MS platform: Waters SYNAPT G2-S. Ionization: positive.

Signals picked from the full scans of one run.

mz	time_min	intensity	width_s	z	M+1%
783.725	12.66	4.7e2	40	-	-
733.535	12.66	4.4e2	10	-	-
825.694	12.66	4.2e2	28	-	-
893.700	12.66	4.1e2	12	-	-
673.500	12.66	4.1e2	13	-	-
834.239	12.66	3.9e2	27	-	-
856.686	12.68	5.5e2	25	-	-
817.601	12.68	4.0e2	22	-	-
815.650	12.70	8.1e2	58	-	-
816.663	12.70	5.9e2	14	-	-
686.554	12.70	4.4e2	18	-	-
917.695	12.70	4.4e2	26	-	-
773.663	12.70	3.9e2	59	-	-
357.212	12.71	7.2e2	29	-	-
816.651	12.71	6.8e2	14	-	-
790.590	12.71	4.9e2	23	-	-
908.708	12.71	4.7e2	8	-	-
871.653	12.71	4.2e2	25	-	-
549.487	12.71	4.0e2	25	-	-
312.362	12.71	3.9e2	29	-	-
645.461	12.73	7.6e2	27	-	-
672.538	12.73	5.2e2	17	-	-
902.729	12.73	4.0e2	23	-	-
705.539	12.73	3.8e2	20	-	-
816.590	12.75	1.1e3	27	1	51
654.603	12.75	8.6e2	7	-	-
621.451	12.75	5.1e2	17	-	-
695.592	12.75	4.7e2	11	-	-
795.724	12.75	4.7e2	60	-	-
656.493	12.75	4.6e2	15	-	-
557.406	12.75	4.3e2	31	-	-
832.683	12.75	4.1e2	29	-	-
458.274	12.75	4.0e2	67	-	-
906.690	12.75	3.8e2	17	-	-
441.300	12.77	1.0e3	4	-	-
780.593	12.77	9.8e2	18	-	-
919.704	12.77	8.1e2	11	-	-
827.651	12.77	6.8e2	23	-	-
855.682	12.77	6.7e2	27	-	-
891.672	12.77	5.6e2	24	-	-
469.326	12.77	5.3e2	9	-	-
393.297	12.77	4.0e2	50	-	-
521.384	12.78	1.1e3	7	-	-
782.730	12.78	4.6e2	9	-	-
816.578	12.78	4.6e2	12	-	-
402.358	12.78	4.2e2	17	-	-
761.557	12.78	4.1e2	16	-	-
483.219	12.80	4.8e2	126	-	-
830.660	12.80	4.8e2	11	1	84
715.485	12.82	4.2e2	15	-	-
746.546	12.82	4.1e2	17	-	-
820.636	12.82	4.0e2	22	-	-
867.682	12.83	5.3e2	43	-	-
833.239	12.83	5.2e2	44	-	-
1014.770	12.83	4.8e2	18	-	-
814.597	12.83	4.6e2	15	-	-
787.624	12.83	4.4e2	41	1	64
804.663	12.83	4.4e2	11	-	-
865.677	12.83	4.3e2	26	-	-
814.681	12.83	3.9e2	6	-	-
1040.779	12.85	8.8e2	16	1	90
682.508	12.85	7.8e2	69	1	51
1084.808	12.85	5.5e2	19	1	51
891.661	12.85	4.6e2	25	-	-
703.547	12.87	4.9e2	12	-	-
1014.756	12.87	4.9e2	11	-	-
797.739	12.87	4.9e2	12	-	-
813.694	12.87	4.8e2	24	-	-
733.573	12.87	4.8e2	23	-	-
877.717	12.87	4.7e2	14	-	-
842.671	12.87	4.6e2	28	-	-
806.722	12.87	4.4e2	55	-	-
919.722	12.87	4.2e2	24	-	-
694.556	12.87	3.9e2	10	-	-
843.678	12.89	5.4e2	26	-	-
827.657	12.89	4.8e2	13	-	-
899.782	12.89	4.2e2	43	-	-
702.538	12.89	4.0e2	11	-	-
827.622	12.89	4.0e2	10	-	-
795.730	12.89	3.8e2	7	-	-
538.358	12.90	1.1e3	14	-	-
815.662	12.90	7.8e2	18	-	-
970.739	12.90	7.2e2	13	-	-
701.527	12.90	4.9e2	16	-	-
667.455	12.90	4.6e2	5	-	-
283.264	12.90	4.3e2	31	-	-
766.691	12.90	4.1e2	20	-	-
493.349	12.93	1.1e3	11	1	31
841.665	12.93	9.6e2	24	1	37
803.650	12.93	9.4e2	38	-	-
522.596	12.93	8.8e2	11	-	-
796.737	12.93	8.7e2	14	-	-
705.503	12.93	8.6e2	15	1	64
689.487	12.93	8.2e2	20	-	-
820.736	12.93	7.5e2	14	-	-
593.419	12.93	7.0e2	19	-	-
761.568	12.93	6.7e2	18	-	-
761.605	12.93	6.6e2	6	-	-
469.329	12.93	6.0e2	11	-	-
537.487	12.93	5.8e2	9	-	-
809.739	12.93	5.8e2	106	-	-
830.673	12.93	5.7e2	16	-	-
816.652	12.93	5.4e2	10	-	-
489.281	12.93	5.1e2	46	-	-
776.623	12.93	5.0e2	35	-	-
628.551	12.93	4.6e2	12	-	-
822.754	12.93	4.5e2	9	-	-
905.684	12.93	4.4e2	17	-	-
920.714	12.93	4.4e2	31	-	-
658.508	12.93	4.4e2	12	-	-
747.578	12.93	3.8e2	7	-	-
831.647	12.93	3.8e2	19	-	-
738.573	12.95	5.9e2	21	-	-
309.278	12.95	5.6e2	11	-	-
733.539	12.95	5.2e2	15	1	66
899.771	12.95	5.0e2	6	-	-
700.570	12.95	4.9e2	15	-	-
733.512	12.95	4.8e2	41	-	-
694.546	12.95	4.5e2	12	-	-
828.654	12.95	4.3e2	8	-	-
561.359	12.95	4.1e2	23	-	-
856.719	12.95	4.0e2	27	-	-
719.530	12.95	4.0e2	10	-	-
926.710	12.97	7.2e2	11	1	55
997.765	12.97	6.3e2	11	1	43
814.587	12.97	5.5e2	14	1	66
864.678	12.97	4.7e2	16	-	-
971.744	12.97	4.6e2	9	-	-
811.584	12.97	3.9e2	17	-	-
633.506	12.98	3.8e2	15	-	-
649.478	13.00	5.2e2	15	1	44
870.644	13.00	4.8e2	13	-	-
727.540	13.00	4.6e2	14	-	-
996.753	13.02	1.6e3	11	1	62
230.248	13.02	1.4e3	127	-	-
952.728	13.02	1.3e3	9	1	55
882.690	13.02	4.3e2	4	-	-
792.589	13.03	8.0e3	6	1	49
549.412	13.03	8.0e3	4	1	32
544.457	13.03	6.3e3	5	1	37
355.284	13.03	2.9e3	6	-	-
818.604	13.03	2.3e3	7	1	52
383.315	13.03	1.2e3	4	-	-
520.413	13.03	5.2e2	5	-	-
187.145	13.03	5.1e2	7	-	-
172.095	13.03	4.3e2	23	-	-
177.113	13.03	4.0e2	47	-	-
131.064	13.05	1.1e3	5	-	-
255.219	13.07	4.2e3	4	-	-
124.087	13.07	1.4e3	23	-	-
194.117	13.07	9.1e2	5	-	-
122.071	13.07	7.9e2	5	-	-
240.232	13.07	6.4e2	22	-	-
150.113	13.07	6.2e2	5	-	-
527.246	13.07	4.0e2	24	-	-
230.140	13.09	6.2e2	4	-	-
139.988	13.10	7.5e3	4	-	-
125.987	13.10	5.6e3	4	-	-
144.993	13.10	4.3e3	8	-	-
100.957	13.10	4.1e3	6	-	-
246.863	13.10	3.5e3	4	-	-
103.956	13.10	7.3e2	6	-	-
141.959	13.12	3.5e3	23	-	-
116.975	13.12	1.7e3	4	-	-
933.408	13.15	1.6e3	9	-	-
1170.202	13.17	8.8e3	7	-	-
985.643	13.17	8.6e3	8	-	-
1101.427	13.17	8.5e3	7	-	-
985.591	13.17	7.1e3	7	-	-
1170.267	13.17	7.0e3	7	-	-
1100.602	13.17	7.0e3	8	-	-
1166.079	13.17	6.2e3	7	-	-
113.964	13.17	6.2e3	26	-	-
1101.313	13.17	6.2e3	7	-	-
1166.265	13.17	6.2e3	7	-	-
1101.726	13.17	6.1e3	7	-	-
1169.320	13.17	6.0e3	7	-	-
1100.364	13.17	6.0e3	7	-	-
1100.424	13.17	6.0e3	6	-	-
1101.249	13.17	5.7e3	7	-	-
1169.263	13.17	5.3e3	5	-	-
984.965	13.17	5.3e3	6	-	-
1169.387	13.17	4.9e3	7	-	-
936.312	13.17	4.3e3	7	-	-
936.609	13.17	3.7e3	8	-	-
1166.146	13.17	3.5e3	7	-	-
1101.952	13.17	3.4e3	7	-	-
1101.835	13.17	3.2e3	8	-	-
1101.074	13.17	3.1e3	6	-	-
1170.700	13.17	2.9e3	7	-	-
1100.955	13.17	2.7e3	7	-	-
1166.639	13.17	2.5e3	6	-	-
1169.025	13.17	1.6e3	8	-	-
1101.190	13.20	7.8e3	7	-	-
1098.131	13.20	7.2e3	6	-	-
984.646	13.20	6.7e3	7	-	-
1112.198	13.20	6.0e3	7	-	-
1170.514	13.20	5.9e3	7	-	-
1166.390	13.20	5.9e3	7	-	-
982.324	13.22	8.8e3	7	-	-
